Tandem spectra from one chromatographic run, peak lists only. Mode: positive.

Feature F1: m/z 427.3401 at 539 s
158.988 9
163.148 10
164.038 10
202.103 10
233.153 12
280.289 13
306.089 9
324.326 9
425.351 10
427.338 100

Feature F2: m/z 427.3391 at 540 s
82.945 10
90.056 9
184.133 9
210.125 10
217.100 9
234.204 10
317.684 10
326.303 9
425.288 9
427.340 100

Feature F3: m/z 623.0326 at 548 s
175.108 25
264.270 62
265.275 29
282.277 27
305.234 27
540.005 24
620.452 33
621.374 43
621.392 25
623.033 100

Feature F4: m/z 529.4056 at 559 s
121.066 9
147.040 9
165.112 12
177.118 9
229.094 9
241.068 11
285.142 9
292.200 10
509.562 11
529.407 100

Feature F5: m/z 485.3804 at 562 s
206.093 8
257.014 8
264.248 8
283.244 9
296.145 8
455.168 8
466.411 9
466.995 9
470.348 8
485.382 100

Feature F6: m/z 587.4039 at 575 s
89.062 52
133.086 100
144.078 46
155.098 31
177.111 56
188.102 37
221.142 28
297.312 27
333.195 25
377.211 26

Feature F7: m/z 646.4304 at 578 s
87.046 35
223.097 29
262.142 27
280.151 41
282.278 24
586.412 39
642.924 26
644.421 28
644.599 26
646.430 100

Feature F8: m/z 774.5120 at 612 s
184.073 12
242.282 49
352.219 14
381.327 20
506.363 12
602.472 12
712.460 13
714.485 15
772.494 13
774.508 100

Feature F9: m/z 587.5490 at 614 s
83.885 15
96.963 16
101.101 19
203.119 14
279.224 14
345.144 13
384.289 18
431.378 15
531.373 16
587.543 100

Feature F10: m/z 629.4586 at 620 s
90.065 8
116.113 14
136.122 8
223.066 8
225.047 8
262.248 9
275.197 7
403.205 8
430.296 9
629.460 100

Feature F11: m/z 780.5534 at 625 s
87.046 54
145.082 23
184.074 45
200.121 56
203.126 34
258.167 23
319.216 25
345.728 27
777.573 23
780.545 100

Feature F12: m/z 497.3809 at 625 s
78.041 9
221.220 8
243.212 8
298.932 8
336.800 10
365.163 9
408.776 9
454.320 9
495.335 11
497.378 100

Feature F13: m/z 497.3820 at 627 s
177.163 6
181.050 11
208.902 7
266.800 7
336.798 8
351.135 6
380.786 7
494.566 6
495.317 6
497.382 100

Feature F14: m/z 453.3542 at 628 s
83.072 13
85.106 16
90.979 12
123.124 11
311.311 12
413.274 11
414.266 13
450.406 11
451.387 12
453.355 100

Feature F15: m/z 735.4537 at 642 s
103.077 20
115.075 20
157.122 30
184.073 100
185.079 44
429.279 21
551.414 21
620.529 29
733.484 27
735.450 73

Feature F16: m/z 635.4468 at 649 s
264.270 29
265.271 14
311.291 16
351.276 14
447.221 13
521.315 18
523.315 17
618.622 20
633.430 30
635.444 100

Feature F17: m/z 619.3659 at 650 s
264.274 48
282.285 25
395.202 26
413.977 25
540.004 39
615.574 26
616.586 29
617.481 29
617.583 29
619.361 100

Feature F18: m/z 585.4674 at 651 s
124.108 8
186.129 10
274.162 15
282.281 11
284.135 8
309.345 8
311.288 12
458.912 8
583.871 8
585.469 100

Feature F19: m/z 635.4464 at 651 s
252.271 24
261.068 14
264.267 23
283.260 19
311.289 16
521.306 17
523.332 20
632.613 16
633.430 49
635.446 100

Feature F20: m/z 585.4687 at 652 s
118.085 11
123.115 11
235.224 13
281.288 11
282.275 11
505.330 11
546.960 11
577.768 10
583.443 13
585.467 100

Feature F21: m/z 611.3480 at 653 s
260.163 8
283.274 12
313.180 100
314.185 11
323.269 14
553.387 55
554.391 27
555.388 10
588.882 9
609.332 12

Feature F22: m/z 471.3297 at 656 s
117.961 11
133.080 8
175.071 13
181.130 13
317.284 9
379.817 8
433.304 11
469.323 13
469.422 14
471.328 100

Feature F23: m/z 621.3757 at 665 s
264.265 34
313.180 62
314.182 38
413.981 26
553.386 65
574.362 34
618.537 30
618.604 29
619.367 100
619.467 28

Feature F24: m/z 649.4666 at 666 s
213.079 21
264.270 43
266.281 15
282.274 16
477.320 16
537.342 27
589.445 14
630.614 17
647.436 19
649.464 100

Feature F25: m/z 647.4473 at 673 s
211.066 30
264.268 100
278.140 19
280.265 18
535.321 39
537.332 18
587.423 24
588.432 24
645.490 19
647.444 78

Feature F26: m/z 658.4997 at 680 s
109.107 15
416.232 15
434.318 17
544.373 24
545.386 20
546.380 32
547.378 14
593.643 16
656.485 43
658.502 100

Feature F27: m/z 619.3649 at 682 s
185.164 39
211.140 30
262.241 32
282.278 39
333.943 36
343.167 34
541.020 42
557.375 34
617.477 34
619.362 100

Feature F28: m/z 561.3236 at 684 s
282.282 18
382.813 12
405.171 13
451.325 13
457.261 13
509.422 12
545.348 12
559.376 67
559.516 39
561.324 100

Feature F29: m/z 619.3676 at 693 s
232.919 13
264.265 20
274.900 14
350.230 13
356.064 12
447.284 13
457.980 12
573.363 23
615.588 12
619.368 100

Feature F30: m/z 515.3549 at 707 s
135.085 13
256.265 12
283.267 21
318.793 10
345.112 13
369.258 14
397.798 13
469.319 17
513.533 16
515.354 100

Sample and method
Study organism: Homo sapiens
Instrument: maXis
Preparation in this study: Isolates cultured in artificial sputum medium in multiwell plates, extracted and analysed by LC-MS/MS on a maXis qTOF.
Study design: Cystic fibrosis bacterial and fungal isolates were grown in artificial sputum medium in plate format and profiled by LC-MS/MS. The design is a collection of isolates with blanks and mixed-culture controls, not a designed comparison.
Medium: artificial sputum medium
Material: culture
Dataset: CF Strains ASM Media
Accession: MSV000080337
